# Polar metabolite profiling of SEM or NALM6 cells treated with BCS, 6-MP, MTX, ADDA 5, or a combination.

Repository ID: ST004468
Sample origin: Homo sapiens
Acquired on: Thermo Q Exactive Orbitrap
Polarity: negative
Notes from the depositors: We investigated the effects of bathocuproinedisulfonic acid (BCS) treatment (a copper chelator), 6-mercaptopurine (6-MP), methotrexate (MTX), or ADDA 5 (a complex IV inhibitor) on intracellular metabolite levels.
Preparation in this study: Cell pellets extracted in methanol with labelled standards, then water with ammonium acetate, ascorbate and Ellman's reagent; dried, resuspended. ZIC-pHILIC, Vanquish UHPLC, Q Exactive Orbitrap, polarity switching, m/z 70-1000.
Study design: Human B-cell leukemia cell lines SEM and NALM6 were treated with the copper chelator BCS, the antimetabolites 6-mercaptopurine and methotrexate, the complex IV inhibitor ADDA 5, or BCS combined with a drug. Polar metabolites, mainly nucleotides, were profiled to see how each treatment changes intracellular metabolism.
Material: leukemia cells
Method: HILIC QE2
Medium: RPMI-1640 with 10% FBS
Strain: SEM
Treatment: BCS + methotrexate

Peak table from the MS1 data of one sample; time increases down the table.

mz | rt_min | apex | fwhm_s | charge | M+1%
91.022 | 2.58 | 5.3e5 | 44 | - | -
219.176 | 2.58 | 3.1e5 | 67 | - | -
764.568 | 2.58 | 2.9e5 | 29 | - | -
306.019 | 2.58 | 2.3e5 | 16 | - | -
173.073 | 2.58 | 2.1e5 | 22 | - | -
426.955 | 2.58 | 2.1e5 | 16 | - | -
806.595 | 2.58 | 1.8e5 | 34 | - | -
183.996 | 2.61 | 6.0e5 | 16 | - | -
742.542 | 2.61 | 3.9e5 | 50 | - | -
553.096 | 2.61 | 3.6e5 | 35 | - | -
819.562 | 2.61 | 3.0e5 | 13 | - | -
195.078 | 2.61 | 2.8e5 | 43 | - | -
199.171 | 2.61 | 2.7e5 | 60 | - | -
245.057 | 2.61 | 2.1e5 | 26 | - | -
996.634 | 2.61 | 1.9e5 | 7 | - | -
723.520 | 2.61 | 1.8e5 | 9 | - | -
419.121 | 2.61 | 1.5e5 | 7 | - | -
171.140 | 2.63 | 3.0e5 | 29 | - | -
143.073 | 2.63 | 1.8e5 | 25 | - | -
226.036 | 2.63 | 1.5e5 | 21 | - | -
366.067 | 2.66 | 1.5e5 | 11 | - | -
338.100 | 2.68 | 7.6e5 | 38 | 1 | 19
292.040 | 2.68 | 2.1e5 | 21 | - | -
602.121 | 2.68 | 2.1e5 | 19 | - | -
462.045 | 2.68 | 2.0e5 | 34 | - | -
197.098 | 2.68 | 1.6e5 | 6 | - | -
219.078 | 2.71 | 1.6e6 | 32 | - | -
247.073 | 2.71 | 1.5e6 | 31 | 1 | 12
320.071 | 2.71 | 2.4e5 | 22 | - | -
273.053 | 2.71 | 1.7e5 | 25 | - | -
149.001 | 2.71 | 1.5e5 | 21 | - | -
195.004 | 2.71 | 1.5e5 | 6 | - | -
135.053 | 2.73 | 1.4e6 | 13 | - | -
461.041 | 2.73 | 8.8e5 | 36 | - | -
210.024 | 2.73 | 4.6e5 | 22 | - | -
260.530 | 2.73 | 4.0e5 | 6 | - | -
366.057 | 2.73 | 3.9e5 | 28 | - | -
260.034 | 2.73 | 3.8e5 | 38 | - | -
189.068 | 2.73 | 2.2e5 | 22 | - | -
211.098 | 2.73 | 2.2e5 | 32 | - | -
233.057 | 2.73 | 2.0e5 | 28 | - | -
548.062 | 2.75 | 4.1e5 | 29 | - | -
310.003 | 2.76 | 8.3e5 | 15 | - | -
261.937 | 2.76 | 7.9e5 | 17 | - | -
83.014 | 2.76 | 6.6e5 | 12 | - | -
290.061 | 2.76 | 5.3e5 | 27 | - | -
139.008 | 2.76 | 2.2e5 | 9 | - | -
204.052 | 2.76 | 2.1e5 | 19 | - | -
398.970 | 2.76 | 2.0e5 | 16 | - | -
378.041 | 2.76 | 1.6e5 | 24 | - | -
365.065 | 2.78 | 1.6e6 | 30 | 1 | 10
552.093 | 2.78 | 1.0e6 | 40 | - | -
410.960 | 2.78 | 3.0e5 | 19 | 1 | 10
476.078 | 2.78 | 2.4e5 | 30 | - | -
194.066 | 2.78 | 2.2e5 | 28 | - | -
423.061 | 2.78 | 2.0e5 | 23 | 1 | 43
384.963 | 2.78 | 2.0e5 | 15 | - | -
181.063 | 2.81 | 2.0e6 | 26 | - | -
126.013 | 2.81 | 1.2e6 | 18 | - | -
128.010 | 2.81 | 3.9e5 | 16 | - | -
192.068 | 2.81 | 3.7e5 | 29 | - | -
101.061 | 2.81 | 3.4e5 | 34 | - | -
184.062 | 2.81 | 2.9e5 | 26 | - | -
266.013 | 2.81 | 2.6e5 | 21 | - | -
192.055 | 2.81 | 2.0e5 | 25 | - | -
284.024 | 2.81 | 1.7e5 | 18 | - | -
135.069 | 2.81 | 1.5e5 | 10 | - | -
144.032 | 2.83 | 8.5e5 | 19 | - | -
84.009 | 2.83 | 6.6e5 | 22 | - | -
520.070 | 2.83 | 3.0e5 | 44 | - | -
266.115 | 2.83 | 2.8e5 | 39 | - | -
279.062 | 2.83 | 1.6e5 | 26 | - | -
193.063 | 2.85 | 2.2e6 | 57 | - | -
260.029 | 2.85 | 1.1e6 | 39 | 1 | 8
522.083 | 2.85 | 1.0e6 | 31 | 1 | 24
413.942 | 2.85 | 7.2e5 | 23 | 1 | 16
257.981 | 2.85 | 6.0e5 | 3 | - | -
164.056 | 2.85 | 2.7e5 | 34 | - | -
371.060 | 2.85 | 1.8e5 | 17 | - | -
519.069 | 2.87 | 6.9e5 | 43 | - | -
150.991 | 2.88 | 6.8e5 | 72 | - | -
122.008 | 2.88 | 4.7e5 | 59 | - | -
81.046 | 2.88 | 4.4e5 | 214 | - | -
140.013 | 2.88 | 1.7e5 | 7 | - | -
170.010 | 2.90 | 7.6e5 | 15 | - | -
577.090 | 2.90 | 4.6e5 | 24 | - | -
136.042 | 2.90 | 2.8e5 | 59 | - | -
220.081 | 2.90 | 2.3e5 | 12 | - | -
182.066 | 2.90 | 1.7e5 | 26 | - | -
447.975 | 2.93 | 1.6e5 | 36 | - | -
152.048 | 2.95 | 5.8e5 | 16 | - | -
122.004 | 2.95 | 1.9e5 | 16 | - | -
354.053 | 2.97 | 2.5e5 | 16 | - | -
147.021 | 2.98 | 1.1e6 | 82 | - | -
446.972 | 2.98 | 7.9e5 | 40 | - | -
116.037 | 2.98 | 3.0e5 | 18 | - | -
197.978 | 2.98 | 2.6e5 | 12 | - | -
87.009 | 3.00 | 1.2e6 | 16 | - | -
353.049 | 3.00 | 1.1e6 | 16 | - | -
161.991 | 3.00 | 7.2e5 | 77 | - | -
